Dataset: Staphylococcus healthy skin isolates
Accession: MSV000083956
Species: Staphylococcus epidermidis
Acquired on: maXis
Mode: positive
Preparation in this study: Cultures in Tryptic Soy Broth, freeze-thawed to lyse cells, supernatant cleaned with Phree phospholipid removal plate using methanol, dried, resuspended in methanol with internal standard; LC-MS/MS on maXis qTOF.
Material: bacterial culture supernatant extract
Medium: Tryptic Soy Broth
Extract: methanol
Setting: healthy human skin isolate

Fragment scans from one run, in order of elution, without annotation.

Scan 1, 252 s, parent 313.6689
MEDIUM (10 to 40%): 91.053 125.099 132.105 154.163 172.092 183.150 193.078 201.163 205.081 206.050 217.056 223.083 241.191 260.123 267.164 270.132 277.210 279.238 295.233
STRONG (over 40%): 116.070 200.162 273.137

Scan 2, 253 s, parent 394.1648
MEDIUM (10 to 40%): 103.030 143.067 167.059 182.079 183.156 197.128 202.064 217.138 224.142 229.157 262.147 277.109 305.142 316.134 318.084 334.141 358.178 360.114 364.199 368.118
STRONG (over 40%): 304.131 394.160

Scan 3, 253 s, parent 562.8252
MEDIUM (10 to 40%): 118.088 126.054 171.135 199.101 207.090 211.187 221.085 227.096 233.160 244.131 360.202 455.265 472.241
STRONG (over 40%): 199.145 217.125 229.156 230.115 245.125 247.127 342.187 344.140 344.184

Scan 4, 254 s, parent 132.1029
MEDIUM (10 to 40%): 86.096
STRONG (over 40%): 132.100

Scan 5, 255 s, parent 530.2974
MEDIUM (10 to 40%): 101.049 116.072 127.083 132.068 193.094 211.139 213.059 225.169 229.114 230.162 243.116 271.136 272.191 282.101 283.103 287.148 299.139 300.114 361.155 370.067 376.681
STRONG (over 40%): 229.153

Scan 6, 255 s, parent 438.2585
MEDIUM (10 to 40%): 118.083 156.078 183.157 205.093 211.147 229.154 244.084 275.117 277.076 279.197 290.165 296.202 323.158 326.212 338.254 364.132 395.046
STRONG (over 40%): 116.073 182.119 243.150 323.201 438.256

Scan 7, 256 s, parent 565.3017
WEAK (up to 10%): 194.099 213.091 222.098 339.207 386.154 427.275 446.204 455.297 468.255 472.297 562.281
MEDIUM (10 to 40%): 116.073 171.148 193.094 199.144 221.091 226.115 229.155 231.114 342.181 344.182
STRONG (over 40%): 230.114

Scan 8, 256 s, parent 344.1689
MEDIUM (10 to 40%): 132.102 157.049 187.098 211.146 214.128 215.053 227.100 230.106 230.153 240.148 244.132 245.136 248.088 250.164 266.081 269.065 300.154 342.224
STRONG (over 40%): 116.073 229.154 249.155 344.173

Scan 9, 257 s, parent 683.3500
MEDIUM (10 to 40%): 209.064 683.356
STRONG (over 40%): 120.083 171.083 186.125 229.154 230.112 243.131 244.127 245.115 248.075 256.089 257.095 271.146 292.125 300.088 309.162 327.156 355.160 370.179 399.146 661.892

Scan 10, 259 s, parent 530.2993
WEAK (up to 10%): 116.075 120.076 127.090 215.138 227.106 231.134 235.094 259.167 327.210 373.231 449.269
MEDIUM (10 to 40%): 86.095 230.152 233.068 245.130 267.135 366.212 367.200 433.240 465.696 530.293
STRONG (over 40%): 229.154

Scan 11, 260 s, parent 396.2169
WEAK (up to 10%): 211.136 268.075 326.168
MEDIUM (10 to 40%): 116.069 183.148 214.070 230.160 235.109 244.163 266.113 273.138 279.161 317.135 325.143 326.137 354.140 355.128 373.160 394.086
STRONG (over 40%): 229.152 258.058 353.132

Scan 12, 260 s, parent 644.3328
WEAK (up to 10%): 154.072 328.188 466.228
MEDIUM (10 to 40%): 160.113 174.131 227.120 230.164 255.112 256.113 257.157 283.081 310.185 311.179 340.201 360.184 365.809 376.201 380.159 400.184 644.331
STRONG (over 40%): 229.155 283.109

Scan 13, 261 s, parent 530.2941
WEAK (up to 10%): 229.093 294.187
MEDIUM (10 to 40%): 118.075 120.083 155.076 171.146 183.146 184.052 184.116 201.070 217.124 230.155 244.128 272.148 284.129 302.145 314.207 391.673
STRONG (over 40%): 200.070 229.154 299.144 530.294

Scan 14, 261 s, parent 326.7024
MEDIUM (10 to 40%): 116.065 169.136 185.162 186.063 186.165 193.136 207.139 213.162 214.063 227.108 244.077 268.248 280.140 281.188 293.128 311.169 323.088 325.191
STRONG (over 40%): 167.061 185.071 213.064 244.131

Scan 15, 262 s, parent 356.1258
WEAK (up to 10%): 252.106 257.058 321.176 339.130 354.234
MEDIUM (10 to 40%): 116.061 155.062 158.115 171.147 185.074 186.076 195.055 212.030 213.073 247.118 264.110 271.099 292.099 310.068
STRONG (over 40%): 310.116 338.116 356.123

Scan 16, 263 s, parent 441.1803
WEAK (up to 10%): 183.155 209.018 212.096 229.153 230.103 248.115 269.128 298.110 303.086 305.098 317.102 340.119 357.218 396.668 398.148 423.296
MEDIUM (10 to 40%): 185.071 213.072 267.131 294.125 295.121
STRONG (over 40%): 266.127

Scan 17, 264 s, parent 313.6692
WEAK (up to 10%): 163.060 164.087 175.064 176.105 183.145 205.073 208.067 222.124 227.096 229.141 231.122 273.067 274.141 276.142 277.213 302.131
MEDIUM (10 to 40%): 188.044 206.055 211.142
STRONG (over 40%): 116.071 273.135 301.132

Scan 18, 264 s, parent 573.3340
MEDIUM (10 to 40%): 116.071 129.107 147.113 173.125 183.110 187.070 189.086 200.141 201.123 215.101 229.157 244.094 260.191 270.105 326.202 343.162 344.184 357.198 401.202 511.268
STRONG (over 40%): 120.081 288.119

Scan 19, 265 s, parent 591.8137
WEAK (up to 10%): 181.071 188.042 214.117 229.153 241.109 246.108 271.046 279.180 298.184 324.164 326.158 328.198 341.213 342.174 364.961 367.170 393.098 458.216 584.322
MEDIUM (10 to 40%): 310.190 455.250
STRONG (over 40%): 245.114

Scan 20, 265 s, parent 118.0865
WEAK (up to 10%): 118.056 118.113
MEDIUM (10 to 40%): 117.084
STRONG (over 40%): 118.088

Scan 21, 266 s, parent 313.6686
WEAK (up to 10%): 180.044 191.080
MEDIUM (10 to 40%): 132.104 136.088 155.162 178.080 183.155 187.127 194.121 199.147 200.169 201.175 206.062 211.067 231.127 255.160 268.106 301.074 301.137 302.135
STRONG (over 40%): 116.070 273.127

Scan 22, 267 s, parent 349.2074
MEDIUM (10 to 40%): 114.089 116.069 175.056 175.084 201.115 203.059 211.135 215.141 226.153 230.159 232.128 233.207 234.147 259.121 260.131 265.108 278.221 294.187 347.160 347.187
STRONG (over 40%): 229.155 231.133

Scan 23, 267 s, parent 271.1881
WEAK (up to 10%): 169.071 207.090 253.102
MEDIUM (10 to 40%): 146.064 233.149
STRONG (over 40%): 271.190

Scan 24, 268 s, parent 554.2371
WEAK (up to 10%): 116.064 167.062 169.132 213.072 229.120 229.150 232.127 235.149 244.123 379.051 418.661 552.283
MEDIUM (10 to 40%): 195.056 236.136 245.118 265.111 280.144 293.115 326.207 360.197
STRONG (over 40%): 264.113 292.108

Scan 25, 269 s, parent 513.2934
MEDIUM (10 to 40%): 91.059 112.077 116.068 171.150 200.075 215.139 230.156 241.191 242.128 243.142 245.090 246.112 248.140 272.145 283.105 298.120 314.129 373.180 455.697
STRONG (over 40%): 229.158 245.115 342.179

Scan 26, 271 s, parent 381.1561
WEAK (up to 10%): 82.062 102.052 118.084 134.043 136.072 143.118 171.087 171.124 177.085 183.111 187.108 202.124 231.121 232.118 244.161 280.148 293.187 302.209 344.175 349.182
MEDIUM (10 to 40%): 105.034
STRONG (over 40%): 381.157

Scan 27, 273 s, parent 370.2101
WEAK (up to 10%): 132.091 160.047 178.059 183.144 188.041 205.078 211.143 212.145 217.067 224.170 255.124 257.109 273.055 274.133 285.097 317.159
MEDIUM (10 to 40%): 86.095 206.058 230.162 301.131
STRONG (over 40%): 229.155 273.135

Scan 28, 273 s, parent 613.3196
MEDIUM (10 to 40%): 118.088 199.179 226.113 229.108 284.128 301.159 342.208 360.183 365.138 498.172 545.340
STRONG (over 40%): 120.080 204.129 209.087 214.120 230.113 245.109 263.103 307.109 318.173 376.186 420.188

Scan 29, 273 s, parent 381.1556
STRONG (over 40%): 146.023 156.040 163.053 169.102 170.044 171.111 195.046 218.104 227.081 229.131 230.157 231.124 238.107 245.127 273.113 273.127 307.132 345.201 351.063 352.142 362.993 365.196

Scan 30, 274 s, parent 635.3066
MEDIUM (10 to 40%): 116.072 192.058 231.049 233.129 244.104 261.114 305.113 314.151 314.181 344.182 352.151 357.135 358.187 376.176 439.305 492.215 492.252 521.252 617.287 635.311
STRONG (over 40%): 357.180 520.243

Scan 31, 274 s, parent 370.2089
WEAK (up to 10%): 84.115 240.211 252.888 255.128
MEDIUM (10 to 40%): 116.076 155.036 171.100 172.891 178.069 197.131 206.049 207.104 211.147 229.148 230.159 290.152 294.193 322.086
STRONG (over 40%): 273.134 301.124

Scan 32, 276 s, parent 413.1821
MEDIUM (10 to 40%): 116.074 156.095 167.060 168.053 169.170 171.147 172.135 185.121 187.105 206.105 210.114 213.123 217.108 257.190 281.144 297.182 298.074 308.137 343.230 356.165 413.176
STRONG (over 40%): 280.145

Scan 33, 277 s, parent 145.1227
MEDIUM (10 to 40%): 83.047 89.062 90.065 101.052 103.074
STRONG (over 40%): 145.119

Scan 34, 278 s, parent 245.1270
WEAK (up to 10%): 118.045
MEDIUM (10 to 40%): 119.098 183.137 226.173
STRONG (over 40%): 118.089 227.159

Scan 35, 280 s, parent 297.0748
WEAK (up to 10%): 250.193 257.027 283.015 283.072
MEDIUM (10 to 40%): 94.074 129.013 175.112 175.153 221.154 222.102 225.058 253.051 254.071 277.223 282.019 282.058
STRONG (over 40%): 297.074

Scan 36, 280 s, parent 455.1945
MEDIUM (10 to 40%): 127.039 167.056 167.071 175.102 185.066 198.099 227.174 249.163 267.161 281.113 281.145 282.097 296.126 306.213 310.082 316.155 333.205 339.170 376.080
STRONG (over 40%): 280.142 308.142 455.197

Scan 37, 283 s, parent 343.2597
WEAK (up to 10%): 117.063 157.072 197.136 229.158 230.112 251.162 289.139 296.139 297.226 319.146 321.031 325.242 326.194 327.248
MEDIUM (10 to 40%): 112.075 132.099 176.086 176.108 250.070 328.174
STRONG (over 40%): 175.110 343.263

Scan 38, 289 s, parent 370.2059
WEAK (up to 10%): 86.099 121.086 183.132 197.117 208.067 211.134 231.117 231.164 239.103 241.075 254.112 272.067 273.090 322.088 368.186
MEDIUM (10 to 40%): 183.153 206.057 230.156 273.133 301.127 308.193
STRONG (over 40%): 229.155

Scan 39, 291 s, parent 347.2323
WEAK (up to 10%): 118.077 171.110 188.140 201.112 203.137 213.128 230.156 274.126 297.103 308.066 319.077 341.048
MEDIUM (10 to 40%): 110.071 120.075 189.134 201.169 243.178 323.985
STRONG (over 40%): 200.164

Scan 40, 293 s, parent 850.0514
WEAK (up to 10%): 199.162 228.906 244.134 245.005 303.155 315.136 366.842 372.197 431.948 468.213 526.203 541.970 591.188 807.635 810.009 847.352
MEDIUM (10 to 40%): 231.087 675.973 807.882 809.008 850.058
STRONG (over 40%): 808.001

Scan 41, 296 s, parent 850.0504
WEAK (up to 10%): 204.092 210.866 228.908 245.111 254.948 339.937 348.973 413.149 467.245 500.991 515.949 529.224 562.340 636.115 676.006 844.477
MEDIUM (10 to 40%): 227.921 436.951 543.973 809.011 850.039
STRONG (over 40%): 808.005

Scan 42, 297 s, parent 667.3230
WEAK (up to 10%): 167.064 171.117 183.152 186.091 195.065 212.101 213.064 215.140 265.111 267.123 278.148 294.115 312.171 360.194 369.067 565.758 605.807 658.962 667.314
MEDIUM (10 to 40%): 293.106
STRONG (over 40%): 264.113 292.108

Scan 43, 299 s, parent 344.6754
MEDIUM (10 to 40%): 86.093 110.075 133.096 151.078 195.090 207.086 211.147 216.154 222.059 229.158 240.054 250.057 267.081 268.063 278.220 317.143 332.164 335.068 337.109 341.063
STRONG (over 40%): 116.073 335.162

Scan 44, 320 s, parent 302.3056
WEAK (up to 10%): 116.086 263.120
MEDIUM (10 to 40%): 233.130
STRONG (over 40%): 302.310

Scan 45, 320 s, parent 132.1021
STRONG (over 40%): 86.097 132.102

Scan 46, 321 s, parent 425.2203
MEDIUM (10 to 40%): 116.070 159.073 167.065 195.060 212.063 215.138 217.088 275.205 281.037 281.130 282.153 293.053 294.123 308.135 309.150 405.148 409.292 422.133 423.169
STRONG (over 40%): 266.124 280.143 425.226

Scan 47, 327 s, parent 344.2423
WEAK (up to 10%): 316.825
MEDIUM (10 to 40%): 84.046 102.052 149.066 169.132 179.189 194.939 204.105 218.818 229.153 230.128 233.131 251.143 293.061 322.058 328.247 339.098
STRONG (over 40%): 130.049 148.059

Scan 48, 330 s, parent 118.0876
STRONG (over 40%): 118.087

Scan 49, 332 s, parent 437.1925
WEAK (up to 10%): 147.081 295.290 412.972
MEDIUM (10 to 40%): 140.104 168.078 211.023 211.139 215.136 244.134 245.121 303.115 337.004 365.175 365.215 418.050 421.110
STRONG (over 40%): 437.193

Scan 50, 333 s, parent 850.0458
WEAK (up to 10%): 120.081 173.995 245.915 253.909 299.936 306.997 309.978 349.005 400.985 431.930 439.195 451.955 510.147 511.177 520.251 807.570 808.959 809.000
MEDIUM (10 to 40%): 437.194 543.947 850.058
STRONG (over 40%): 808.004

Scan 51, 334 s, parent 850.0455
WEAK (up to 10%): 193.997 245.934 248.918 263.134 276.981 325.083 335.144 339.933 358.935 411.948 412.925 429.939 548.951 654.347 696.921
MEDIUM (10 to 40%): 227.008 299.919 391.936 655.964 675.977 809.011
STRONG (over 40%): 807.998

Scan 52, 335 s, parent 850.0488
WEAK (up to 10%): 176.992 223.115 231.077 411.941 440.008 451.914 517.815 563.977 564.189 589.306 675.659 809.070
MEDIUM (10 to 40%): 228.900 237.953 244.126 299.931 429.941 449.986 655.994 809.000 850.048
STRONG (over 40%): 807.994

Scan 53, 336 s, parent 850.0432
WEAK (up to 10%): 173.080 236.963 248.910 268.003 295.183 298.918 319.936 359.905 446.913 451.940 453.250 563.975 614.178 655.965 675.985 809.030 810.015
MEDIUM (10 to 40%): 173.133 807.897 808.983
STRONG (over 40%): 808.000 850.052

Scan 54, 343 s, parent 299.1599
STRONG (over 40%): 253.125 257.260 271.129 282.271 283.252 297.254

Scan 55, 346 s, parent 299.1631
WEAK (up to 10%): 188.839 282.250
MEDIUM (10 to 40%): 253.094 263.242 265.034
STRONG (over 40%): 299.167

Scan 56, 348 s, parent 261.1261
MEDIUM (10 to 40%): 190.774
STRONG (over 40%): 86.079 136.080 184.094 186.125 188.083 188.114 219.110 229.038 243.027 244.166

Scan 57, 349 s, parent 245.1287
MEDIUM (10 to 40%): 189.131
STRONG (over 40%): 120.081 130.056 133.965 181.091 199.126 209.115 243.284

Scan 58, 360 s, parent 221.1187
WEAK (up to 10%): 137.059 138.067 161.094 162.099 166.059 175.110 179.091 203.112 214.928 216.935
MEDIUM (10 to 40%): 165.057
STRONG (over 40%): 221.122

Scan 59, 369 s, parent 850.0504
WEAK (up to 10%): 226.903 228.906 229.922 245.117 257.956 292.908 307.117 339.904 343.113 360.163 416.251 417.148 471.931 551.542 557.255 579.977 583.976
MEDIUM (10 to 40%): 675.994 798.957 809.011 850.040
STRONG (over 40%): 807.999

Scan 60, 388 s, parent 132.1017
WEAK (up to 10%): 87.124
MEDIUM (10 to 40%): 86.099
STRONG (over 40%): 132.105

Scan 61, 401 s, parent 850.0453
WEAK (up to 10%): 152.066 183.112 268.210 283.203 286.106 471.964 559.277 583.982 702.256
MEDIUM (10 to 40%): 223.106 231.087 247.925 319.937 320.919 373.202 655.995 675.979 676.016 823.387 850.038
STRONG (over 40%): 808.007 809.022

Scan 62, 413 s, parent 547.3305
WEAK (up to 10%): 276.160 320.097 340.173 366.301 375.115 375.348 433.237 487.206 488.991 489.301 510.249 547.327
MEDIUM (10 to 40%): 264.046 319.107 376.173 431.234 432.227 488.298 509.277
STRONG (over 40%): 263.045 375.172 487.295

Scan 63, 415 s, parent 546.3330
WEAK (up to 10%): 187.138 277.194 299.260 319.050 325.170 394.179 489.294
MEDIUM (10 to 40%): 119.089 264.051 320.058 373.657 376.172 432.247 487.194 488.225 509.282
STRONG (over 40%): 263.043 319.111 375.169 431.231 487.296 488.299
